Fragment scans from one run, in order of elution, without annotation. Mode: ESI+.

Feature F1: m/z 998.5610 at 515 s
m/z	923.528	925.543	979.517	981.535	984.548	996.546	998.560
Rel. Int.	9	10	13	16	11	700	999

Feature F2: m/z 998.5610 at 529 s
m/z	925.546	926.551	953.541	979.522	980.533	981.538	982.540	996.546	998.561
Rel. Int.	13	5	6	6	5	16	9	346	999

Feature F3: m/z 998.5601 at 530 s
m/z	925.546	926.553	953.539	954.538	980.552	981.534	982.537	996.545	998.561
Rel. Int.	11	6	6	5	5	17	8	156	999

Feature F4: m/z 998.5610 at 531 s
m/z	925.544	926.549	954.538	981.537	982.538	996.545	998.561
Rel. Int.	10	6	5	16	7	77	999

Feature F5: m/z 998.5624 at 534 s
m/z	925.548	981.539	982.539	996.548	998.562
Rel. Int.	9	12	6	38	999

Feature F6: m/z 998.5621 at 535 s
m/z	925.545	926.552	953.539	980.548	981.539	982.541	996.545	998.560
Rel. Int.	12	6	6	5	17	9	31	999

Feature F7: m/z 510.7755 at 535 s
m/z	86.095	156.174	165.066	170.190	346.173	493.267	508.789	510.774
Rel. Int.	52	48	56	65	140	78	115	999

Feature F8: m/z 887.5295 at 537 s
m/z	112.087	245.089	273.218	318.142	328.126	346.135	354.217	412.291	441.205	814.512	887.530
Rel. Int.	9	43	30	14	24	36	15	43	16	31	999

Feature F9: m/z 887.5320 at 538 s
m/z	86.096	112.087	113.070	245.087	273.218	318.142	328.124	346.135	354.214	412.292	615.322	814.518	887.529
Rel. Int.	13	12	11	39	29	15	32	43	25	33	15	25	999

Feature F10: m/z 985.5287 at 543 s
m/z	158.091	175.119	912.513	968.509	985.532
Rel. Int.	8	14	12	11	999

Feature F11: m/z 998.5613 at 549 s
m/z	925.546	926.548	953.540	980.554	981.537	982.539	998.562
Rel. Int.	13	6	7	5	19	9	999

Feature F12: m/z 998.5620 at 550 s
m/z	925.546	926.550	953.541	954.540	981.538	982.540	998.563
Rel. Int.	15	7	7	6	19	9	999

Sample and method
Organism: Pseudoalteromonas
MS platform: impact II
Preparation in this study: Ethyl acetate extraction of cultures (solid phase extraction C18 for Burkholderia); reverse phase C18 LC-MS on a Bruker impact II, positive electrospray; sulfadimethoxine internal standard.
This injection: extract: dried (lyophilized) material; material: bacterial culture from coral isolate
